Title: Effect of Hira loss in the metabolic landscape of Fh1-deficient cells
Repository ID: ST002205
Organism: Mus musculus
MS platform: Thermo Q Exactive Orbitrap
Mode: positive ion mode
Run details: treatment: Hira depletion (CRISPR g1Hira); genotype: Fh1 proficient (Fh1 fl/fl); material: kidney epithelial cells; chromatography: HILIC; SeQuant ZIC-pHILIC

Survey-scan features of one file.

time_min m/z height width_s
9.62 100.076 3.5e5 3
9.62 447.690 3.4e5 5
9.62 177.055 3.3e5 3
9.64 195.122 5.2e5 24
9.66 130.042 1.3e6 17
9.67 380.145 8.1e5 8
9.67 131.056 7.1e5 6
9.69 147.095 1.7e6 8
9.69 340.153 1.0e6 20
9.69 130.066 9.9e5 6
9.69 405.208 7.5e5 6
9.69 85.028 6.6e5 11
9.69 80.049 6.3e5 6
9.71 151.048 1.1e6 10
9.71 152.032 6.3e5 14
9.73 102.074 1.6e6 6
9.73 85.052 1.1e6 5
9.75 75.031 7.0e5 10
9.75 82.065 2.4e5 16
9.77 185.032 7.2e5 14
9.77 84.042 4.0e5 9
9.79 293.145 1.4e6 16
9.79 150.084 9.5e5 7
9.79 172.073 5.2e5 13
9.79 593.415 3.2e5 13
9.81 149.077 5.6e5 15
9.83 360.169 1.0e6 14
9.83 130.039 6.3e5 14
9.83 147.044 4.6e5 9
9.83 89.540 2.9e5 18
9.85 86.060 2.1e6 5
9.85 316.126 9.1e5 14
9.85 147.107 5.2e5 16
9.87 147.091 6.1e5 8
9.89 213.123 9.0e5 6
9.89 576.192 7.1e5 7
9.89 360.149 3.2e5 8
9.90 190.119 9.2e5 8
9.90 147.088 8.4e5 9
9.90 87.055 4.8e5 7
9.90 90.057 4.4e5 8
9.92 128.070 6.5e5 37
9.92 132.065 4.1e5 5
9.92 191.040 3.4e5 10
9.92 469.704 3.4e5 22
9.94 88.076 1.8e6 7
9.94 472.264 4.9e5 7
9.94 332.005 4.7e5 7
9.94 140.011 4.2e5 6
9.94 178.058 4.0e5 9
9.94 111.074 3.5e5 7
9.96 246.181 3.5e5 10
9.96 104.074 2.9e5 6
9.98 173.092 2.6e5 15
10.00 144.982 2.6e6 18
10.00 149.081 1.2e6 13
10.00 325.126 5.9e5 14
10.00 304.161 4.5e5 6
10.00 384.220 4.0e5 24
10.00 127.086 3.6e5 7
10.00 185.092 3.4e5 12
10.00 312.158 2.6e5 20
10.00 225.123 2.3e5 10
10.02 810.131 6.6e5 10
10.02 139.050 5.1e5 6
10.02 100.076 4.7e5 22
10.02 248.035 4.0e5 19
10.02 275.258 2.8e5 23
10.02 506.205 2.8e5 15
10.02 331.201 2.8e5 13
10.02 283.122 2.6e5 34
10.02 134.081 2.5e5 13
10.04 198.112 2.7e5 12
10.06 88.076 1.7e6 7
10.06 391.284 3.8e5 14
10.06 232.117 2.9e5 10
10.06 313.114 2.8e5 7
10.06 258.153 2.7e5 10
10.06 405.199 2.7e5 9
10.08 329.173 1.9e6 9
10.08 126.102 4.3e5 27
10.08 658.247 3.3e5 8
10.08 199.180 2.9e5 15
10.10 461.138 5.5e5 13
10.10 101.060 5.3e5 13
10.10 236.073 4.8e5 15
10.10 332.185 3.0e5 19
10.10 684.201 2.8e5 31
10.10 370.233 2.7e5 29
10.10 403.147 2.6e5 22
10.10 205.037 2.3e5 10
10.12 656.251 1.6e6 13
10.12 167.101 5.1e5 24
10.12 100.112 4.8e5 20
10.12 231.123 4.2e5 21
10.12 462.157 3.3e5 10
10.12 212.015 3.2e5 10
10.12 224.185 2.5e5 31
10.14 117.066 1.2e6 13
10.14 207.124 9.0e5 34
